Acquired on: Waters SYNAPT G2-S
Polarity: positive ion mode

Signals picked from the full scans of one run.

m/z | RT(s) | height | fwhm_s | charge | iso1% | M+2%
702.5909 | 532 | 6.2e2 | 20 | - | - | -
654.6185 | 532 | 6.0e2 | 28 | - | - | -
494.6895 | 532 | 5.3e2 | 28 | - | - | -
396.7886 | 532 | 4.6e2 | 25 | - | - | -
138.9201 | 532 | 4.4e2 | 24 | - | - | -
588.6005 | 532 | 4.4e2 | 21 | - | - | -
744.5526 | 532 | 4.3e2 | 25 | - | - | -
390.7171 | 532 | 4.2e2 | 32 | - | - | -
806.6664 | 532 | 4.1e2 | 25 | - | - | -
530.6255 | 532 | 3.9e2 | 20 | - | - | -
721.5737 | 532 | 3.4e2 | 20 | - | - | -
587.6028 | 532 | 3.4e2 | 25 | - | - | -
629.3113 | 532 | 2.7e2 | 25 | - | - | -
804.4508 | 532 | 2.7e2 | 20 | - | - | -
538.1669 | 532 | 2.4e2 | 33 | - | - | -
436.7246 | 535 | 1.4e3 | 35 | - | - | -
526.6297 | 535 | 1.2e3 | 32 | - | - | -
572.6331 | 535 | 1.0e3 | 17 | - | - | -
354.7790 | 535 | 1.0e3 | 35 | - | - | -
571.6340 | 535 | 9.8e2 | 20 | - | - | -
583.6227 | 535 | 9.7e2 | 25 | - | - | -
510.7397 | 535 | 9.4e2 | 20 | - | - | -
790.5200 | 535 | 9.4e2 | 28 | - | - | -
646.5756 | 535 | 9.3e2 | 25 | - | - | -
298.8129 | 535 | 8.9e2 | 35 | - | - | -
573.6282 | 535 | 8.0e2 | 20 | - | - | -
609.5969 | 535 | 7.8e2 | 28 | - | - | -
395.1676 | 535 | 7.4e2 | 68 | - | - | -
549.6358 | 535 | 7.3e2 | 20 | - | - | -
801.2405 | 535 | 7.2e2 | 40 | - | - | -
784.4841 | 535 | 6.8e2 | 25 | - | - | -
481.6791 | 535 | 6.8e2 | 25 | - | - | -
480.6800 | 535 | 6.8e2 | 20 | - | - | -
560.6181 | 535 | 6.7e2 | 17 | - | - | -
512.6585 | 535 | 6.6e2 | 20 | - | - | -
753.5641 | 535 | 6.6e2 | 21 | - | - | -
688.5905 | 535 | 6.3e2 | 28 | - | - | -
610.5922 | 535 | 6.3e2 | 25 | - | - | -
559.6184 | 535 | 6.1e2 | 21 | - | - | -
551.6300 | 535 | 6.0e2 | 32 | - | - | -
